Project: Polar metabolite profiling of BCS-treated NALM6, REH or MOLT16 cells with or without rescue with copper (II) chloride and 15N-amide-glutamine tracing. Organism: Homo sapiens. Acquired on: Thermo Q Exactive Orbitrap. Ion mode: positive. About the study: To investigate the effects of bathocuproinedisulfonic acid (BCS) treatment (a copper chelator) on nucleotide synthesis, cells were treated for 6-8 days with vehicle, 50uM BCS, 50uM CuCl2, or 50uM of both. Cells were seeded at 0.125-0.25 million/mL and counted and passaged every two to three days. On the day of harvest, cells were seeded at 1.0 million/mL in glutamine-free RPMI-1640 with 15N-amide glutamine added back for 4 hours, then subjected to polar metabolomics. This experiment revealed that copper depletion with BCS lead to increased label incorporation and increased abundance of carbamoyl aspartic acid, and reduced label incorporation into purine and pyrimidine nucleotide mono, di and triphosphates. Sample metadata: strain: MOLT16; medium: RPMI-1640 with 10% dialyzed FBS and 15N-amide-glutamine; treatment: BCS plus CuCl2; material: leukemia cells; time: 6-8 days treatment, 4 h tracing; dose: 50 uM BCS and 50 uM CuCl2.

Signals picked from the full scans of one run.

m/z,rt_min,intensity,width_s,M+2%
413.782,4.82,1.1e5,7,-
202.091,4.82,7.6e4,22,-
414.222,4.82,7.5e4,7,-
128.102,4.84,8.3e5,25,-
286.065,4.84,1.6e5,91,-
132.066,4.84,1.3e5,49,-
103.054,4.84,1.2e5,26,-
436.932,4.84,9.7e4,22,-
811.600,4.84,8.1e4,10,-
243.061,4.86,1.9e5,42,-
152.108,4.86,1.2e5,19,-
274.091,4.86,1.2e5,10,-
340.113,4.86,7.5e4,10,-
237.164,4.89,6.0e4,17,-
187.181,4.91,1.2e5,14,-
194.093,4.94,1.5e5,22,-
124.082,4.96,1.2e5,12,-
152.101,4.96,8.7e4,20,-
179.129,4.96,7.7e4,16,-
455.032,4.98,1.3e5,41,-
103.039,4.98,1.3e5,17,-
216.087,4.98,1.3e5,54,-
467.032,4.98,1.2e5,19,-
610.981,4.98,1.0e5,20,-
156.113,4.98,1.0e5,9,-
398.010,4.98,1.0e5,23,-
320.023,4.98,9.1e4,41,-
334.059,4.98,9.1e4,13,-
536.167,4.98,6.4e4,13,-
186.076,5.01,9.4e5,22,-
367.004,5.01,6.8e5,22,-
127.087,5.01,6.7e5,6,-
157.061,5.01,6.6e5,68,-
169.109,5.01,4.9e5,10,-
791.963,5.01,3.9e5,25,-
194.104,5.01,3.7e5,7,-
203.104,5.01,3.4e5,6,-
184.108,5.01,3.2e5,9,-
127.050,5.01,2.9e5,16,-
295.048,5.01,2.9e5,12,-
205.109,5.01,2.8e5,9,-
398.976,5.01,2.7e5,12,-
141.077,5.01,2.7e5,9,-
207.124,5.01,2.7e5,10,-
168.066,5.01,2.7e5,36,-
145.097,5.01,2.2e5,29,-
189.114,5.01,2.0e5,28,-
167.155,5.01,2.0e5,12,-
267.043,5.01,2.0e5,23,-
236.114,5.01,2.0e5,7,-
348.993,5.01,1.9e5,14,-
180.113,5.01,1.9e5,22,-
233.114,5.01,1.9e5,55,-
395.994,5.01,1.9e5,28,-
225.069,5.01,1.8e5,12,-
128.071,5.01,1.8e5,39,-
307.048,5.01,1.8e5,23,-
187.072,5.01,1.8e5,28,-
169.061,5.01,1.7e5,32,-
169.072,5.01,1.7e5,9,-
282.053,5.01,1.7e5,52,-
141.102,5.01,1.6e5,26,-
180.077,5.01,1.6e5,14,-
139.123,5.01,1.6e5,41,-
270.053,5.01,1.6e5,33,-
172.108,5.01,1.5e5,46,-
127.098,5.01,1.4e5,48,-
235.119,5.01,1.4e5,14,-
321.064,5.01,1.3e5,22,-
123.075,5.01,1.3e5,10,-
207.088,5.01,1.3e5,22,-
435.938,5.01,1.3e5,29,-
162.103,5.01,1.3e5,12,-
172.072,5.01,1.3e5,29,-
173.082,5.01,1.2e5,30,-
224.114,5.01,1.1e5,7,-
337.059,5.01,1.1e5,7,-
298.048,5.01,1.1e5,32,-
173.038,5.01,1.0e5,13,-
163.133,5.01,9.6e4,55,-
123.100,5.01,9.3e4,58,-
413.783,5.01,9.1e4,17,-
276.195,5.01,8.9e4,10,-
153.042,5.01,8.8e4,12,-
518.044,5.01,8.6e4,23,-
185.056,5.01,8.5e4,32,-
130.086,5.01,8.4e4,12,-
290.240,5.03,1.3e5,188,-
244.081,5.03,1.2e5,35,-
572.084,5.03,1.1e5,22,-
168.085,5.03,7.4e4,14,-
273.119,5.03,6.8e4,17,-
111.081,5.06,1.8e5,7,-
182.045,5.06,1.8e5,26,-
111.067,5.06,1.0e5,19,-
818.927,5.06,8.6e4,13,-
382.015,5.06,6.9e4,14,-
414.034,5.08,6.5e5,56,-
123.079,5.08,4.0e5,12,-
100.063,5.08,2.6e5,13,-
869.938,5.08,1.5e5,91,-
82.053,5.08,1.3e5,14,-
184.061,5.08,1.2e5,91,-
576.005,5.08,6.1e4,10,-
119.082,5.11,5.9e5,6,-
544.034,5.11,4.7e5,56,-
89.995,5.11,4.0e5,25,-
194.140,5.11,1.3e5,14,-
101.035,5.11,1.2e5,20,-
154.117,5.11,9.5e4,12,-
97.064,5.11,8.7e4,9,-
284.294,5.11,8.3e4,9,-
187.080,5.11,6.7e4,14,-
200.056,5.11,6.4e4,6,-
453.017,5.13,1.4e5,33,-
352.320,5.13,6.8e4,28,-
124.083,5.15,1.4e5,17,-
248.076,5.15,9.7e4,25,-
166.050,5.15,8.6e4,26,-
222.097,5.18,8.8e5,9,-
136.087,5.18,7.2e5,10,-
479.033,5.18,2.0e5,85,-
452.021,5.18,1.3e5,70,-
234.134,5.18,1.2e5,13,-
166.109,5.18,1.1e5,25,-
108.056,5.18,1.1e5,26,-
309.226,5.18,1.0e5,26,-
102.128,5.18,1.0e5,25,-
219.135,5.18,8.7e4,22,-
266.022,5.18,8.6e4,14,-
331.113,5.18,7.9e4,20,-
229.119,5.18,7.4e4,12,-
209.056,5.18,7.1e4,10,-
243.023,5.18,6.7e4,7,-
276.195,5.18,6.4e4,9,-
199.072,5.20,6.3e4,13,-
315.117,5.20,6.0e4,12,-
160.061,5.23,8.0e4,26,-
413.776,5.25,1.1e5,14,-
129.066,5.27,8.7e5,23,-
124.092,5.27,1.6e5,7,-
413.951,5.27,1.3e5,30,-
393.290,5.27,9.0e4,28,-
205.086,5.27,6.2e4,7,-
414.232,5.30,1.0e5,14,-
225.087,5.30,6.5e4,10,-
560.044,5.32,9.9e4,17,-
379.971,5.35,3.8e5,71,-
792.965,5.35,9.8e4,20,-
242.175,5.35,7.5e4,20,-
145.986,5.37,9.1e4,32,-
310.110,5.37,8.9e4,30,-
279.092,5.37,8.2e4,26,-
528.075,5.39,4.6e5,45,-
90.108,5.39,3.9e5,72,-
810.053,5.39,2.0e5,74,-
535.092,5.39,1.6e5,32,-
733.554,5.39,1.6e5,14,-
338.341,5.39,1.4e5,23,-
172.142,5.39,1.0e5,45,-
284.294,5.39,8.2e4,13,-
746.568,5.39,7.7e4,16,-
200.176,5.39,7.4e4,12,-
747.607,5.39,7.4e4,10,-
130.159,5.42,3.4e5,20,-
270.315,5.42,1.1e5,17,-
350.985,5.42,1.0e5,61,-
327.007,5.42,7.9e4,28,-
132.098,5.42,7.7e4,7,-
163.050,5.42,6.1e4,12,-
169.109,5.44,2.8e5,13,-
188.056,5.44,1.4e5,19,-
218.104,5.44,1.3e5,35,-
178.098,5.44,1.3e5,10,-
116.082,5.44,1.2e5,10,-
127.098,5.44,1.2e5,9,-
211.119,5.44,1.1e5,9,-
413.776,5.44,1.1e5,9,-
132.097,5.44,1.1e5,13,-
453.017,5.44,9.3e4,26,-
172.108,5.44,9.2e4,10,-
157.097,5.44,9.2e4,10,-
232.119,5.44,9.1e4,14,-
199.119,5.44,9.0e4,13,-
259.080,5.44,7.4e4,19,-
237.196,5.44,5.8e4,10,-
211.072,5.47,5.8e5,19,-
414.042,5.47,3.4e5,57,-
170.093,5.47,2.7e5,14,-
175.098,5.47,2.4e5,7,-
103.500,5.47,2.3e5,87,-
380.963,5.47,2.3e5,61,-
102.066,5.47,1.6e5,12,-
90.219,5.47,1.3e5,59,-
223.119,5.47,1.1e5,19,-
134.106,5.47,1.0e5,23,-
180.077,5.47,9.9e4,9,-
150.001,5.47,9.0e4,22,-
90.330,5.47,6.3e4,32,-
414.050,5.49,1.8e5,52,-
